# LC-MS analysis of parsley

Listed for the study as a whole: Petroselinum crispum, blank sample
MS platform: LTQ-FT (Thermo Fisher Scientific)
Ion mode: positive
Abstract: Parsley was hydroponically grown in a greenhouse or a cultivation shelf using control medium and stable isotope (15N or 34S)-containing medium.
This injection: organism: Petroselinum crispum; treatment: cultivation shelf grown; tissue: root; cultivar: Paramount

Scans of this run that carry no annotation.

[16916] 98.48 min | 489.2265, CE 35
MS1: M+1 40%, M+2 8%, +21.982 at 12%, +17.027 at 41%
tall (>30%): 383.145	293.156	369.178	471.395	229.111	472.397	384.258	247.180	370.252
medium (5-30%): 429.416	265.264	207.261	209.173	294.038	184.996	157.043	443.458	402.327	431.484	428.789	233.226	430.390	197.004	230.096	473.427	455.234	454.398	263.154

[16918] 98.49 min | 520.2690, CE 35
tall (>30%): 489.378
medium (5-30%): 488.710	501.496	502.435	369.027	461.496	383.073	459.387	293.109	457.414	473.343	177.104
short (<5%): 419.510	460.457	483.514	432.327	209.170	414.857	474.394	422.292	207.177

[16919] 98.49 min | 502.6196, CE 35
tall (>30%): 484.450	485.379
medium (5-30%): 318.255	474.525	466.160	442.341	447.381	453.353	458.311	444.351	419.419	456.134	445.445	457.275	269.152	195.118	412.342	471.331	349.340	393.270	470.305	273.226	323.315	417.126	460.305	235.171	268.228	364.323

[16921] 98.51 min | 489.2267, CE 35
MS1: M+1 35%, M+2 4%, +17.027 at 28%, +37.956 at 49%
tall (>30%): 383.239	293.095	471.384	369.160	229.025	472.453	384.269	265.221
medium (5-30%): 247.100	207.151	157.089	429.337	370.356	294.119	209.237	263.091	203.170	231.126	445.409	443.418	446.501	232.998	266.187	230.055	401.292	248.137	430.497	225.260

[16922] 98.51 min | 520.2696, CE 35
tall (>30%): 489.216
medium (5-30%): 502.549	501.501	461.451	369.302	293.171	177.035	474.468	183.863	488.145
short (<5%): 431.710	459.548	503.513	361.302	476.421

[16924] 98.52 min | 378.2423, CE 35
tall (>30%): 226.118	225.115	224.068	210.091
medium (5-30%): 182.203	278.117	360.429	359.359	202.176	208.063	133.888	180.163	196.178	227.231	212.186	294.269	252.240	168.095	238.199	279.150
short (<5%): 211.168	280.247	308.345	188.243	216.103	184.065	197.209

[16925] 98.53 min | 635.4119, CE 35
tall (>30%): 617.473	616.540	493.542	409.380
medium (5-30%): 494.525	575.671	603.334	425.201	576.701	599.160	355.348	602.356
short (<5%): 577.651	589.376	466.386	574.599	618.328	590.489	588.394	449.179	505.315	573.739	373.348	440.418	496.384

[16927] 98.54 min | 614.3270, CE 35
tall (>30%): 597.361	596.518	595.457
medium (5-30%): 567.745	415.313	568.640	553.482	509.532	463.675	577.367	359.367	309.256	539.283	564.425	481.376	528.572	555.477	288.987	483.482	551.593	425.377	585.187	570.830	374.854	559.209	433.140	581.501	221.154

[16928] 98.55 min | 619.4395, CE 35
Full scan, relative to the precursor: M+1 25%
tall (>30%): 601.476	600.536	409.339	389.289
medium (5-30%): 561.466	505.329	331.318	447.519	559.458	517.375	531.588	543.485	587.027	583.508	427.414	574.535	573.402	587.653	521.335	485.347	591.368	582.613	506.503	491.437	557.444	448.450	473.238	572.559

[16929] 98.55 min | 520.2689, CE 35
tall (>30%): 489.230	501.463
medium (5-30%): 502.413	488.587	369.122	177.034	459.541	383.227	293.056
short (<5%): 431.368	458.511	503.335	485.465	267.168	351.254

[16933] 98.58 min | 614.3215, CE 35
tall (>30%): 597.219	595.517
medium (5-30%): 596.389	567.512	568.634	565.340	415.257	582.351	315.307	525.508	555.135	483.407	553.499	539.433	577.460	569.561	295.199	455.550	221.135	230.993	385.358	556.351	598.286	399.254	550.269
short (<5%): 265.212	510.472	283.284

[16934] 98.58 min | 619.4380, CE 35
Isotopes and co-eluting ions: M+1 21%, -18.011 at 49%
tall (>30%): 601.519	600.635	409.358	447.428
medium (5-30%): 505.449	389.396	561.617	559.615	583.553	331.337	575.452	545.465	543.381	582.680	587.455	573.734	387.358	599.966	427.422	485.404	273.142	410.383	429.231	590.657	602.683	506.481	531.392	558.540

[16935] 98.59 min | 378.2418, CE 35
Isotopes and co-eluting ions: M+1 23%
tall (>30%): 226.122	224.148	225.168	210.128
medium (5-30%): 182.082	278.239	180.058	350.311	360.445	202.057	212.187	208.098	188.094	238.086	134.022	294.312	252.237	280.279	349.340	197.160	227.198	174.134
short (<5%): 211.107	168.089	170.085	279.192	332.345

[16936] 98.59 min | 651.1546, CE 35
tall (>30%): 271.075	519.262
medium (5-30%): 632.591	633.678	565.212	433.119	475.194
short (<5%): 591.530	594.998	563.349	614.482

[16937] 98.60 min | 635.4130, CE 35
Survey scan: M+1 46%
tall (>30%): 617.513	616.621	493.498	409.381
medium (5-30%): 494.552	575.310	576.493	603.350	589.326	577.442	551.258	425.458
short (<5%): 461.288	531.286	496.813	391.286	479.444	599.609	393.254	547.635	573.383	591.376	561.501	481.273	571.012	545.599	521.590	505.439

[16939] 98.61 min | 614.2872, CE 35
tall (>30%): 597.342	595.467	596.502
medium (5-30%): 553.572	567.693	525.643	586.723	565.615	521.428	581.571	415.355	413.385	577.488	582.285	467.164	230.845	367.229	393.392	435.269	571.578	291.237	568.729	555.325	552.663	423.305	449.370	509.578	598.527

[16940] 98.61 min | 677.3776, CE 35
tall (>30%): 659.484	658.561
medium (5-30%): 631.640	530.485	493.531	660.696	618.687	614.802	633.232	616.645	642.546	641.559	619.564	463.455	648.537	589.767	509.501	571.485	428.315	669.613	364.421	505.509	572.257	491.288	613.339	489.478	603.453	617.739

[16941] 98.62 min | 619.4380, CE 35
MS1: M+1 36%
tall (>30%): 601.467	600.465	409.388	505.540	447.471
medium (5-30%): 561.577	559.476	583.507	331.261	543.567	558.548	485.495	531.528	573.642	587.508	445.478	356.701	443.525	582.424	427.378	489.365	560.710	506.565	563.613	273.269	390.349	590.513	311.266

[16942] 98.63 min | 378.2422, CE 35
tall (>30%): 226.054	225.096	224.067	210.169
medium (5-30%): 182.038	350.292	359.287	278.188	360.391	212.205	180.054	208.180	294.188	134.062	202.102	196.136	227.141	238.188	168.187	252.048	197.167	188.114
short (<5%): 174.003	211.177	336.281	170.083

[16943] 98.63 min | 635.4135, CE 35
tall (>30%): 617.526	616.530	493.378	409.383
medium (5-30%): 494.515	425.415	575.633	573.640	591.571	603.550	589.607	561.416
short (<5%): 461.340	536.258	378.337	572.715	547.449	618.472	465.745	588.782	605.610	599.475	574.605	533.534	379.384	376.308	505.395	357.183

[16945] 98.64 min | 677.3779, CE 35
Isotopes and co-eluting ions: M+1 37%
tall (>30%): 659.527	658.576
medium (5-30%): 619.550	641.503	428.442	617.678	529.668	456.349	530.369	633.859	362.089	642.559	505.374	465.412	495.472	507.531	531.517	376.395	617.025	589.586	509.333	340.268	474.493	491.524	489.362	631.444	481.450
short (<5%): 372.371

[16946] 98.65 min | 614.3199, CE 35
tall (>30%): 597.462	595.497	596.692
medium (5-30%): 567.533	415.366	568.484	598.400	572.421	555.433	553.555	509.508	513.296	441.226	554.406	581.627	383.338	309.377	289.053	564.527	578.561	439.452	569.520	551.632	485.525	539.728	577.245	582.425	399.360

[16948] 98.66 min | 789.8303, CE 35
tall (>30%): 771.617	563.480	772.609
medium (5-30%): 611.493	417.315	731.791	603.603	729.809	538.367	593.580	601.456	757.354	628.773	754.380	701.764	643.380	745.487	684.272	755.896	733.693	477.443	573.478	537.488	715.407	727.672	607.980	463.428	576.901

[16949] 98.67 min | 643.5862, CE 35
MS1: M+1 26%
tall (>30%): 625.510	624.631	513.473
medium (5-30%): 596.656	626.586	597.572	475.289	514.513	585.782	405.342	449.396	615.097	459.531	345.110	265.180	607.508	555.553	283.315	529.444	445.172	409.002	579.406	510.985	584.401	599.720	615.720	471.479	606.789

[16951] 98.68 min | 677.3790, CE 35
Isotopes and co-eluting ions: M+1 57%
tall (>30%): 659.553	658.594
medium (5-30%): 464.042	619.615	428.273	630.689	641.519	490.978	615.646	616.740	435.381	362.176	378.287	618.701	473.280	507.455	631.535	402.270	529.457	620.727
short (<5%): 633.729	514.486	578.484	340.317	461.381	530.372	547.603	543.400

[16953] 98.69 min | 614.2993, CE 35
tall (>30%): 597.357	595.531	596.415
medium (5-30%): 567.525	553.418	425.177	581.587	539.448	568.583	582.433	554.514	578.431	525.262	515.673	467.230	286.847	308.934	439.099	453.344	465.400	351.248	569.727	415.244	586.608	546.448	565.537	533.195	483.548

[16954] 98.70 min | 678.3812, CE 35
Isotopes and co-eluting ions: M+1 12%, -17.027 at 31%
tall (>30%): 659.493	660.550
medium (5-30%): 428.359	620.625	642.336	617.668	619.538	491.308	490.342	531.467	507.404	641.485	506.515	380.294	616.490	447.433	403.272	633.665
short (<5%): 530.489	513.380	645.647	529.448	532.422	615.421	649.999	397.414	375.228	401.256

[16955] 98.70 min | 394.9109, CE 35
tall (>30%): 377.250	376.311	348.343	337.253
medium (5-30%): 320.355	362.386	265.259	353.297	349.286	363.407	307.251	335.288	367.298	251.100	323.375	358.307	350.206	293.307	237.161	311.266	321.294	173.164	277.266	378.285	302.186	316.902	226.031	295.198

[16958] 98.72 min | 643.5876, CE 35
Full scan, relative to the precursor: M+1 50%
tall (>30%): 625.653	624.781
medium (5-30%): 596.808	597.681	513.430	433.240	447.311	543.613	283.306	585.583	484.475	473.275	445.175	555.444	455.388	626.596	602.019	311.302	576.585	299.300	583.626	355.359	475.503
short (<5%): 599.580	575.112	545.519	594.349	453.672

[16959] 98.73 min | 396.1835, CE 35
tall (>30%): 226.104	378.218
medium (5-30%): 350.299	349.669
short (<5%): 173.923	337.279	338.302	244.104
